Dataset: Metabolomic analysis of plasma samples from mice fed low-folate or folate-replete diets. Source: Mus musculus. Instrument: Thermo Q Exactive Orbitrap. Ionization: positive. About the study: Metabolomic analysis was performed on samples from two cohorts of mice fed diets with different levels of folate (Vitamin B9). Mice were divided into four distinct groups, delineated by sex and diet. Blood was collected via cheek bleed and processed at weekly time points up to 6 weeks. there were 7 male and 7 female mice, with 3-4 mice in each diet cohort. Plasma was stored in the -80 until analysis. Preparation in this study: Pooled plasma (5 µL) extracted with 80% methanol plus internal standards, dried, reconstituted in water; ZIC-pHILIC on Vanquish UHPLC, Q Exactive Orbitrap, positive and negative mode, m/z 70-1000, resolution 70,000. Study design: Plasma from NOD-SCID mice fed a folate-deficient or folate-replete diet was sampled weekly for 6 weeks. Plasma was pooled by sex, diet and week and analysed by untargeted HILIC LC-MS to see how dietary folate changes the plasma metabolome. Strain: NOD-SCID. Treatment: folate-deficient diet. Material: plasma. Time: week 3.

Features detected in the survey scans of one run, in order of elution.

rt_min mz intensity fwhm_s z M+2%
8.69 249.023 1.6e5 9 - -
8.69 199.181 1.3e5 7 - -
8.69 173.092 1.1e5 8 - -
8.73 490.120 6.0e5 12 1 -
8.73 393.050 3.9e5 8 - -
8.73 503.051 3.0e5 8 - -
8.73 495.061 2.4e5 5 - -
8.73 972.588 2.0e5 7 - -
8.73 552.060 1.9e5 7 - -
8.73 389.056 1.7e5 7 - -
8.73 231.012 1.2e5 7 - -
8.75 711.069 1.1e6 9 - -
8.75 715.063 1.0e6 9 - -
8.75 340.047 9.8e5 9 - -
8.75 446.053 9.6e5 10 - -
8.75 499.057 9.5e5 8 - -
8.75 444.056 8.5e5 9 - -
8.75 448.050 8.0e5 8 - -
8.75 497.060 6.8e5 8 - -
8.75 336.053 6.6e5 9 - -
8.75 717.060 6.6e5 8 - -
8.75 501.054 5.9e5 9 - -
8.75 709.071 5.7e5 8 - -
8.75 333.098 5.2e5 7 - -
8.75 177.044 5.2e5 9 - -
8.75 285.047 4.8e5 8 - -
8.75 179.041 4.7e5 8 - -
8.75 342.044 4.6e5 8 - -
8.75 489.124 3.9e5 9 - -
8.75 391.053 3.8e5 8 - -
8.75 442.059 3.5e5 7 - -
8.75 287.044 3.1e5 8 - -
8.75 450.047 2.9e5 7 - -
8.75 719.056 2.9e5 9 - -
8.75 174.076 2.7e5 10 - -
8.75 283.050 2.7e5 7 - -
8.75 80.948 2.3e5 14 - -
8.75 395.047 2.1e5 8 - -
8.75 276.074 2.0e5 8 - -
8.75 660.063 1.8e5 6 - -
8.75 284.060 1.6e5 7 - -
8.75 707.074 1.5e5 5 - -
8.75 605.063 1.2e5 5 - -
8.75 704.577 1.2e5 19 - -
8.77 287.129 9.3e5 8 - -
8.77 163.060 8.8e5 18 - -
8.77 127.039 7.4e5 8 - -
8.77 144.066 7.2e5 9 - -
8.77 97.028 6.2e5 7 - -
8.77 256.115 4.7e5 8 - -
8.77 264.108 4.4e5 9 - -
8.77 315.088 2.6e5 9 - -
8.77 181.038 1.6e5 7 - -
8.79 323.000 7.0e5 6 - -
8.79 669.179 6.2e5 21 - -
8.79 216.086 5.4e5 6 - -
8.79 164.029 3.3e5 9 - -
8.79 130.050 3.1e5 13 - -
8.79 204.087 2.8e5 10 - -
8.81 495.076 1.1e6 7 - -
8.81 213.094 8.0e5 12 - -
8.81 383.115 6.2e5 7 - -
8.81 834.600 5.8e5 10 - -
8.81 494.079 4.6e5 6 - -
8.81 219.134 4.4e5 7 - -
8.81 703.574 3.6e5 12 - -
8.81 813.617 3.5e5 7 - -
8.81 230.113 3.4e5 8 - -
8.81 275.135 2.9e5 6 - -
8.81 276.191 2.8e5 5 - -
8.81 161.092 2.6e5 9 - -
8.81 189.123 2.0e5 7 - -
8.82 286.139 1.2e6 9 - -
8.82 132.065 9.7e5 17 - -
8.82 218.150 5.6e5 8 - -
8.82 487.182 5.3e5 10 - -
8.82 579.151 4.7e5 7 - -
8.82 393.106 4.5e5 5 - -
8.82 968.920 3.9e5 6 - -
8.82 988.589 3.3e5 5 3 -
8.82 330.096 3.1e5 6 - -
8.82 221.063 3.1e5 5 - -
8.82 121.063 2.8e5 6 - -
8.82 263.073 2.5e5 5 - -
8.82 231.098 2.3e5 7 - -
8.84 84.044 7.9e5 9 - -
8.84 308.114 7.6e5 7 - -
8.84 744.679 4.0e5 6 - -
8.84 813.683 3.1e5 10 - -
8.84 124.073 3.1e5 9 - -
8.86 81.045 4.4e5 9 - -
8.86 165.094 3.6e5 7 - -
8.86 217.998 2.9e5 8 - -
8.88 82.052 6.6e5 7 - -
8.88 93.045 5.3e5 21 - -
8.88 875.028 4.4e5 8 - -
8.88 111.068 4.3e5 13 - -
8.88 373.067 3.9e5 8 - -
8.88 111.055 3.6e5 37 - -
8.90 87.079 5.6e5 5 - -
8.90 259.107 5.2e5 15 - -
8.90 167.092 4.8e5 23 - -
8.90 367.164 4.0e5 13 - -
8.90 335.094 2.3e5 13 - -
8.92 362.083 1.1e6 14 - -
8.92 789.413 9.8e5 7 - -
8.92 184.073 8.7e5 17 - -
8.92 873.628 8.2e5 18 - -
8.92 72.055 8.0e5 14 - -
8.92 125.000 6.5e5 14 - -
8.92 749.940 5.5e5 9 - -
8.94 83.060 9.4e5 27 - -
8.94 875.232 8.1e5 8 - -
8.94 117.076 8.0e5 17 - -
8.94 135.096 5.4e5 14 - -
8.94 468.141 4.5e5 7 - -
8.94 156.086 4.4e5 17 - -
8.96 446.159 1.2e6 17 - -
8.96 104.107 1.1e6 15 - -
8.96 968.471 9.8e5 31 3 -
8.96 296.066 9.5e5 9 - -
8.96 258.099 8.9e5 7 - -
8.96 389.179 6.1e5 7 - -
8.96 747.244 5.8e5 10 - -
8.96 156.068 5.5e5 20 - -
8.96 319.133 3.9e5 13 - -
8.96 165.144 2.7e5 18 - -
8.98 385.003 7.0e5 35 - -
8.98 874.130 3.3e5 10 - -
8.98 221.018 3.1e5 8 - -
9.00 970.808 7.8e5 9 - -
9.00 744.679 6.9e5 7 - -
9.00 115.050 6.2e5 12 - -
9.00 445.162 5.1e5 16 - -
9.00 284.106 4.8e5 9 - -
9.00 154.059 3.2e5 7 - -
9.02 873.228 8.4e5 28 2 -
9.02 165.114 4.3e5 146 - -
9.02 258.219 3.9e5 13 - -
9.04 112.087 1.2e6 120 - -
9.04 873.329 1.1e6 13 2 -
9.04 327.140 9.6e5 15 - -
9.04 874.030 5.4e5 14 - -
9.04 114.055 4.0e5 8 - -
9.04 136.048 3.5e5 10 - -
9.04 198.087 3.3e5 8 - -
9.06 744.632 9.0e5 6 - -
9.06 715.755 7.4e5 6 - -
9.06 834.599 7.0e5 17 - -
9.06 873.929 6.6e5 5 - -
9.06 822.909 3.8e5 8 - -
9.07 186.106 7.0e5 12 - -
9.07 457.171 5.5e5 9 - -
9.07 297.004 3.2e5 12 - -
9.09 759.212 6.0e5 19 - -
9.09 252.078 5.4e5 9 - -
9.09 374.091 5.2e5 9 - -
9.09 408.079 4.1e5 13 - -
9.09 170.092 3.9e5 37 - -
9.09 601.193 3.1e5 7 - -
9.09 758.215 3.1e5 13 - -
9.09 762.590 3.0e5 7 - -
9.09 232.092 2.4e5 7 - -
9.09 470.081 2.4e5 7 - -
9.09 186.124 2.1e5 8 - -
9.11 406.079 6.6e5 19 - -
9.11 812.613 5.8e5 36 - -
9.11 750.249 5.8e5 7 - -
9.11 494.079 5.2e5 9 - -
9.11 789.617 5.0e5 45 - -
9.11 806.567 4.4e5 17 - -
9.11 674.137 2.6e5 7 - -
9.13 247.129 5.1e5 8 - -
9.13 233.113 4.2e5 15 - -
9.13 143.019 3.9e5 12 - -
9.13 165.051 2.1e5 5 - -
9.15 323.000 7.9e5 12 - -
9.15 219.026 7.3e5 12 - -
9.15 968.362 6.9e5 25 - -
9.15 212.106 5.1e5 12 - -
9.15 231.099 5.0e5 10 - -
9.15 714.471 4.4e5 8 - -
9.15 419.080 4.2e5 8 - -
9.15 744.775 4.1e5 12 - -
9.15 675.136 4.0e5 8 - -
9.15 221.063 3.9e5 14 - -
9.15 276.074 3.5e5 7 - -
9.15 435.057 3.5e5 14 - -
9.15 571.166 3.4e5 5 - -
9.15 785.585 3.3e5 13 - -
9.15 835.602 2.6e5 10 - -
9.15 421.077 2.4e5 5 - -
9.15 188.071 2.2e5 7 - -
9.17 469.079 1.1e6 16 - -
9.17 180.087 9.8e5 13 - -
9.17 495.075 9.7e5 14 - -
9.17 383.115 8.9e5 10 - -
9.17 602.189 8.3e5 28 - -
9.17 212.085 6.3e5 145 - -
9.17 487.089 6.1e5 10 - -
9.17 652.299 5.0e5 21 - -
9.17 249.144 4.9e5 9 - -
9.17 579.151 4.1e5 9 - -
9.17 215.094 3.9e5 25 - -
9.17 813.682 3.8e5 21 - -
9.17 749.991 3.5e5 13 - -
9.17 212.177 3.1e5 15 - -
9.17 468.082 2.9e5 7 - -
9.17 398.058 2.6e5 5 - -
9.17 333.098 2.5e5 8 - -
9.17 365.205 2.4e5 8 - -
9.19 301.074 9.4e5 10 - -
9.19 875.331 7.1e5 20 - -
9.19 156.071 5.7e5 6 - -
9.19 614.180 2.8e5 9 - -
9.19 163.060 2.4e5 7 - -
9.21 323.095 6.5e5 17 - -
9.21 968.249 6.1e5 15 - -
9.21 144.066 5.7e5 17 - -
9.21 291.118 5.0e5 9 - -
9.21 714.279 4.3e5 10 - -
9.21 345.077 3.2e5 13 - -
9.23 681.948 4.6e5 14 - -
9.23 286.151 3.4e5 9 - -
9.23 988.922 3.1e5 9 - -
9.23 783.570 3.0e5 29 - -
9.25 114.091 1.1e6 380 - -
9.25 357.107 1.1e6 7 - -
9.25 130.089 9.7e5 7 - -
9.25 683.269 6.9e5 9 - -
9.25 161.092 5.9e5 12 - -
9.25 808.580 3.3e5 24 - -
9.27 132.102 1.1e6 13 - -
9.27 315.115 5.7e5 7 - -
9.29 968.695 1.1e6 15 - -
9.29 873.728 9.6e5 14 - -
9.29 969.029 5.2e5 15 - -
9.31 147.030 1.2e6 9 - -
9.31 130.043 7.6e5 10 - -
9.31 147.068 6.2e5 12 - -
9.31 154.100 4.7e5 9 - -
9.31 440.206 3.8e5 7 - -
9.31 85.052 2.8e5 14 - -
9.31 112.039 2.8e5 10 - -
9.31 225.123 2.8e5 8 - -
9.31 207.124 2.4e5 72 - -
9.31 367.164 2.3e5 14 - -
9.31 150.121 2.2e5 19 - -
9.33 110.027 7.4e5 14 - -
9.33 315.127 5.8e5 7 - -
9.33 781.662 5.6e5 8 - -
9.33 316.054 4.2e5 7 - -
9.33 130.060 3.6e5 10 - -
9.33 173.154 2.6e5 61 - -
9.33 80.049 2.5e5 10 - -
9.34 294.060 4.1e5 7 - -
9.34 420.318 3.1e5 107 - -
9.36 117.091 1.2e6 461 - -
9.36 177.123 1.0e6 13 - -
9.36 293.145 1.0e6 10 - -
9.36 358.164 9.8e5 14 - -
9.36 970.364 7.5e5 10 - -
9.36 794.119 4.6e5 6 - -
9.36 279.159 4.0e5 76 - -
9.36 158.154 3.3e5 119 - -
9.36 682.040 2.7e5 9 - -
9.38 173.092 7.8e5 13 - -
9.38 875.130 5.6e5 34 - -
9.38 225.054 4.7e5 13 - -
9.38 544.103 3.4e5 6 - -
9.40 522.120 6.5e5 8 - -
9.40 647.133 4.2e5 6 - -
9.40 127.087 3.6e5 10 - -
9.40 272.091 2.9e5 6 - -
9.40 772.147 2.7e5 5 - -
9.42 147.123 8.5e5 9 - -
9.42 147.028 6.4e5 17 - -
9.42 127.019 1.9e5 8 - -
9.44 795.057 4.0e5 15 - -
9.44 127.021 3.6e5 15 - -
9.44 214.071 2.2e5 10 - -
9.44 150.027 2.0e5 34 - -
9.44 313.176 1.8e5 253 - -
9.46 167.049 6.3e5 13 - -
9.46 325.112 3.4e5 10 - -
9.46 320.145 2.7e5 9 - -
9.46 163.060 1.9e5 12 - -
9.48 338.155 1.1e6 10 - -
9.48 360.150 1.0e6 13 - -
9.48 501.066 7.5e5 9 - -
9.48 108.011 6.7e5 13 - -
9.48 744.630 4.7e5 9 - -
9.48 626.079 4.1e5 9 - -
9.48 145.050 3.9e5 12 - -
9.48 968.250 3.8e5 22 - -
9.48 127.039 3.3e5 10 - -
9.48 835.602 2.9e5 12 - -
9.48 111.055 2.0e5 91 - -
9.48 751.093 2.0e5 5 - -
9.50 148.004 1.2e6 20 - -
9.50 523.048 1.2e6 15 1 17
9.50 87.055 7.6e5 12 - -
9.50 376.051 3.9e5 12 - -
9.50 116.034 3.7e5 8 - -
9.50 130.090 3.3e5 15 - -
9.52 268.103 6.6e5 11 - -
9.52 398.020 2.2e5 15 - -
9.52 508.105 2.1e5 7 - -
9.54 273.018 4.4e5 15 - -
9.54 381.079 3.7e5 14 - -
9.54 715.711 2.5e5 12 - -
9.54 140.118 1.8e5 26 - -
9.54 367.164 1.7e5 19 - -
9.54 156.070 1.6e5 22 - -
9.56 398.033 9.6e5 15 - -
9.56 219.134 7.1e5 14 - -
9.56 170.096 4.2e5 277 - -
9.56 360.137 3.3e5 9 - -
9.56 484.106 2.5e5 21 - -
9.56 212.014 2.5e5 22 - -
9.56 130.159 2.4e5 105 - -
9.56 158.081 2.3e5 18 - -
9.56 970.141 2.2e5 7 - -
9.56 123.964 1.5e5 18 - -
9.56 385.003 1.5e5 14 - -
9.56 545.030 1.4e5 5 - -
9.56 205.086 1.4e5 8 - -
9.56 80.049 1.3e5 11 - -
9.58 126.103 1.2e6 34 - -
9.58 295.096 6.2e5 11 - -
9.58 212.103 5.6e5 20 - -
9.58 576.193 4.1e5 20 - -
9.58 420.015 4.0e5 19 - -
9.58 875.429 2.5e5 6 - -
9.58 681.856 2.4e5 7 - -
9.58 212.109 2.4e5 20 - -
9.58 233.161 2.3e5 27 - -
9.58 316.982 2.1e5 12 - -
9.58 234.145 1.7e5 9 - -
9.58 618.182 1.4e5 22 - -
9.60 169.986 1.2e6 27 - -
9.60 242.125 3.8e5 16 - -
9.60 290.085 3.5e5 11 - -
9.60 288.119 2.4e5 14 - -
9.60 750.042 1.9e5 7 - -
9.60 714.375 1.6e5 9 - -
9.62 226.116 4.5e5 15 - -
9.62 317.095 2.6e5 9 - -
9.62 100.076 2.5e5 51 - -
9.62 246.164 1.7e5 16 - -
9.64 715.665 3.3e5 11 - -
9.64 295.113 2.4e5 8 - -
9.64 238.092 2.1e5 16 - -
9.64 307.026 1.9e5 21 - -
9.64 781.761 1.8e5 7 - -
9.64 185.960 1.6e5 9 - -
9.64 172.060 1.5e5 7 - -
9.64 210.088 1.1e5 8 - -
9.66 213.123 3.1e5 13 - -
9.66 212.053 1.9e5 11 - -
9.66 178.059 1.8e5 9 - -
9.66 193.095 1.7e5 12 - -
9.66 249.144 1.3e5 8 - -
9.68 235.080 4.5e5 21 - -
9.68 190.071 4.0e5 9 - -
9.68 203.114 3.4e5 11 - -
9.68 109.076 1.9e5 29 - -
9.70 168.044 3.5e5 12 - -
9.70 212.079 2.2e5 9 - -
9.70 191.040 2.1e5 13 - -
9.70 261.155 2.1e5 13 - -
9.70 142.086 2.0e5 22 - -
9.70 405.199 1.8e5 16 - -
9.70 156.066 1.6e5 9 - -
9.70 170.062 1.5e5 8 - -
9.70 126.074 1.3e5 12 - -
9.70 105.954 1.1e5 12 - -
9.71 202.071 3.8e5 12 - -
9.71 236.073 3.2e5 23 - -
9.71 607.945 2.6e5 16 - -
9.71 653.519 1.4e5 7 - -
9.71 208.191 9.6e4 8 - -
9.73 241.079 7.0e5 9 - -
9.73 260.074 3.3e5 18 - -
9.73 139.050 1.8e5 30 - -
9.73 255.134 1.6e5 8 - -
9.75 203.053 1.1e6 16 - -
9.75 212.087 5.9e5 26 - -
9.75 101.035 2.5e5 8 - -
9.75 170.129 2.0e5 21 - -
9.75 822.856 1.8e5 12 - -
9.75 156.084 1.6e5 8 - -
9.77 910.408 4.1e5 16 - -
9.77 445.164 2.4e5 14 - -
9.77 910.911 2.0e5 12 - -
9.77 331.111 1.4e5 7 - -
9.77 192.131 9.7e4 8 - -
9.79 329.149 1.0e6 9 - -
9.79 653.651 3.5e5 18 - -
9.79 79.043 3.2e5 11 - -
